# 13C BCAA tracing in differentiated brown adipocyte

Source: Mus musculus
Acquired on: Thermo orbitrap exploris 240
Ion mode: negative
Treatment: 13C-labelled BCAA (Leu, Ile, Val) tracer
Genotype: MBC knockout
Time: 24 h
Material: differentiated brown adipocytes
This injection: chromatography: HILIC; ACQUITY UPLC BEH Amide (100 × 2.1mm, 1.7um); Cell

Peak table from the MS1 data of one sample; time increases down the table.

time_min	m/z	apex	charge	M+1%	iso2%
7.11	136.1075	2.0e5	-	-	-
7.11	78.9589	2.0e5	-	-	-
7.11	163.0248	1.4e5	-	-	-
7.11	158.0095	1.3e5	-	-	-
7.11	365.0893	1.2e5	-	-	-
7.11	130.0510	1.2e5	-	-	-
7.11	78.9581	1.1e5	-	-	-
7.11	113.0244	9.8e4	-	-	-
7.11	199.0013	9.0e4	-	-	-
7.11	321.0682	8.0e4	-	-	-
7.11	175.0612	6.9e4	-	-	-
7.11	114.0561	6.8e4	-	-	-
7.12	231.0623	5.7e5	-	-	-
7.12	278.9815	3.0e5	-	-	-
7.12	114.0197	2.0e5	-	-	-
7.12	388.0134	1.9e5	-	-	-
7.12	299.0262	9.0e4	-	-	-
7.14	335.0794	3.6e5	-	-	-
7.14	250.0309	3.4e5	1	19	-
7.14	326.1095	2.9e5	-	-	-
7.14	361.0067	1.4e5	-	-	-
7.14	251.0037	1.3e5	-	-	-
7.14	150.0593	1.3e5	-	-	-
7.14	126.9051	8.0e4	-	-	-
7.15	261.0729	7.3e5	-	-	-
7.15	562.0922	6.2e5	-	-	-
7.15	168.0278	6.0e5	1	13	13
7.15	228.0490	4.2e5	-	-	-
7.15	194.9059	3.7e5	-	-	-
7.15	136.9646	3.6e5	-	-	-
7.15	245.9712	3.6e5	-	-	-
7.15	191.0197	3.3e5	-	-	-
7.15	359.0443	2.9e5	-	-	-
7.15	231.0235	2.6e5	-	-	-
7.15	103.0594	2.2e5	-	-	-
7.15	305.0451	2.0e5	-	-	-
7.15	451.1139	1.7e5	-	-	-
7.15	320.0113	1.6e5	-	-	-
7.15	336.0510	1.6e5	-	-	-
7.15	183.9707	1.5e5	-	-	-
7.15	98.0247	1.4e5	-	-	-
7.15	147.0432	1.3e5	-	-	-
7.15	331.0720	9.9e4	-	-	-
7.15	145.0143	9.1e4	-	-	-
7.15	181.9860	9.1e4	-	-	-
7.15	195.9059	8.5e4	-	-	-
7.15	201.9814	7.7e4	-	-	-
7.17	497.0935	5.8e5	1	27	30
7.17	475.1115	5.4e5	1	30	24
7.17	367.0561	3.3e5	-	-	-
7.17	519.0756	2.0e5	1	22	26
7.17	287.2082	1.5e5	-	-	-
7.17	160.0251	1.1e5	-	-	-
7.17	452.0956	9.0e4	-	-	-
7.17	243.0623	8.4e4	-	-	-
7.17	235.9536	8.0e4	-	-	-
7.18	613.1607	7.2e5	-	-	-
7.18	635.1427	6.4e5	1	41	29
7.18	115.0036	5.7e5	-	-	-
7.18	657.1250	3.1e5	1	42	-
7.18	207.0510	2.9e5	-	-	-
7.18	615.1682	2.0e5	-	-	-
7.18	123.9021	1.8e5	-	-	-
7.18	307.0750	1.6e5	-	-	-
7.18	321.0876	1.5e5	-	-	-
7.18	679.1066	1.5e5	-	-	-
7.18	114.9363	1.5e5	-	-	-
7.18	179.0382	1.4e5	-	-	-
7.18	310.0791	1.2e5	-	-	-
7.18	272.0890	1.2e5	-	-	-
7.18	659.1328	9.2e4	-	-	-
7.19	235.9917	3.2e5	1	12	38
7.19	233.0475	2.7e5	-	-	-
7.19	664.1178	2.6e5	-	-	-
7.19	350.0400	2.3e5	-	-	-
7.19	410.0611	1.6e5	-	-	-
7.19	438.0823	1.6e5	1	25	21
7.19	279.0350	1.6e5	-	-	-
7.19	344.0318	1.3e5	-	-	-
7.19	125.9004	8.5e4	-	-	-
7.19	391.0539	6.8e4	-	-	-
7.21	241.0120	2.0e5	-	-	-
7.21	462.0799	1.7e5	1	28	-
7.21	302.0496	7.8e4	-	-	-
7.22	119.0350	4.4e5	-	-	-
7.22	71.0138	4.1e5	1	10	-
7.22	236.9992	1.9e5	1	11	28
7.22	483.0778	1.7e5	1	29	19
7.22	484.0618	1.6e5	-	-	-
7.22	570.0759	1.0e5	-	-	-
7.22	215.0173	9.7e4	-	-	-
7.22	301.0656	9.6e4	-	-	-
7.22	641.0908	8.3e4	-	-	-
7.24	288.0338	1.1e6	1	20	7
7.24	274.0254	1.0e6	1	14	59
7.24	308.9922	9.8e5	1	15	9
7.24	289.0179	9.1e5	1	17	4
7.24	314.9654	6.6e5	1	4	8
7.24	72.9931	2.3e5	-	-	-
7.24	331.9479	2.3e5	-	-	-
7.24	278.0318	1.9e5	-	-	-
7.24	313.9691	1.7e5	-	-	-
7.24	461.0959	1.6e5	1	31	-
7.24	386.9689	1.5e5	-	-	-
7.24	267.0358	1.2e5	-	-	-
7.24	331.9978	1.2e5	-	-	-
7.24	444.0369	1.2e5	-	-	-
7.24	304.0078	8.6e4	-	-	-
7.25	309.0318	3.5e5	1	18	-
7.25	214.0333	3.3e5	1	12	-
7.25	310.0157	2.1e5	-	-	-
7.25	442.0689	1.9e5	1	35	-
7.25	331.0137	1.8e5	1	18	-
7.25	232.9396	1.8e5	-	-	-
7.25	443.0531	1.6e5	-	-	-
7.25	465.0349	9.8e4	-	-	-
7.25	312.0019	9.7e4	-	-	-
7.25	464.0510	9.3e4	-	-	-
7.25	135.0403	8.9e4	-	-	-
7.25	619.0700	7.7e4	-	-	-
7.25	303.0238	7.6e4	-	-	-
7.25	315.9645	6.9e4	-	-	-
7.27	236.0153	5.9e5	1	9	-
7.27	119.0350	4.7e5	-	-	-
7.27	88.0404	4.3e5	-	-	-
7.27	154.0122	2.2e5	1	9	-
7.27	202.0737	1.1e5	-	-	-
7.27	251.9893	1.0e5	-	-	-
7.27	133.0070	9.4e4	-	-	-
7.29	133.0333	3.3e5	-	-	-
7.29	217.9918	2.9e5	1	11	-
7.29	217.0078	2.8e5	1	9	-
7.29	318.0185	1.9e5	-	-	-
7.31	172.9579	3.1e5	-	-	-
7.31	179.0381	1.1e5	-	-	-
7.32	273.0382	6.4e5	-	-	-
7.32	412.0683	4.0e5	2	32	-
7.32	825.1444	1.1e5	-	-	-
7.33	486.0432	1.1e5	-	-	-
7.33	381.0091	6.8e4	-	-	-
7.36	305.0233	1.1e5	-	-	-
7.36	181.0094	8.5e4	-	-	-
7.38	272.0542	2.1e5	-	-	-
7.38	386.0330	1.6e5	-	-	-
7.38	294.0362	6.8e4	-	-	-
7.39	194.9059	6.9e5	-	-	-
7.39	172.9579	6.1e5	-	-	-
7.39	88.9880	3.4e5	-	-	-
7.39	198.0173	1.9e5	-	-	-
7.39	299.0064	1.1e5	-	-	-
7.39	143.9914	7.7e4	-	-	-
7.39	240.0362	7.5e4	-	-	-
7.40	146.9660	2.8e5	-	-	-
7.40	223.0200	2.2e5	-	-	-
7.40	542.0810	1.7e5	1	21	-
7.40	263.0126	9.1e4	-	-	-
7.42	246.9813	1.4e5	-	-	-
7.42	237.0617	7.3e4	-	-	-
7.42	345.0150	7.1e4	-	-	-
7.42	328.9845	7.1e4	-	-	-
7.43	534.0972	1.5e5	-	-	-
7.43	258.0468	1.3e5	-	-	-
7.44	258.0385	1.6e5	-	-	-
7.44	365.0312	6.8e4	1	18	-
7.46	175.0360	2.7e5	-	-	-
7.46	240.8708	2.0e5	-	-	-
7.46	308.0560	1.9e5	-	-	-
7.46	238.8701	1.6e5	-	-	-
7.46	237.8713	1.4e5	-	-	-
7.46	272.0889	9.0e4	-	-	-
7.46	239.8715	8.6e4	-	-	-
7.46	242.8728	8.1e4	-	-	-
7.46	236.8705	7.8e4	-	-	-
7.47	343.0688	6.2e5	1	14	14
7.47	425.0722	1.5e5	-	-	-
7.47	234.8722	1.3e5	-	-	-
7.47	365.0509	9.8e4	-	-	-
7.49	112.9856	5.8e5	-	-	-
7.49	119.0350	3.7e5	-	-	-
7.49	374.0660	1.3e5	-	-	-
7.50	353.0768	4.5e5	1	20	11
7.50	304.1152	1.5e5	-	-	-
7.50	136.0243	1.5e5	-	-	-
7.50	403.5554	1.5e5	-	-	-
7.50	375.0588	8.9e4	-	-	-
7.50	210.9723	7.4e4	-	-	-
7.50	399.0460	7.3e4	-	-	-
7.51	236.9531	1.4e5	-	-	-
7.51	243.0987	6.8e4	-	-	-
7.53	194.9059	1.1e6	-	-	-
7.53	110.9853	8.3e5	-	-	-
7.53	78.9590	3.3e5	-	-	-
7.53	192.9883	2.2e5	-	-	-
7.53	188.9626	8.7e4	-	-	-
7.53	296.9735	8.1e4	-	-	-
7.54	482.1450	3.7e5	1	23	15
7.54	278.0006	2.2e5	-	-	-
7.54	195.9059	1.5e5	-	-	-
7.54	504.1270	1.2e5	1	21	-
7.54	208.9346	1.2e5	-	-	-
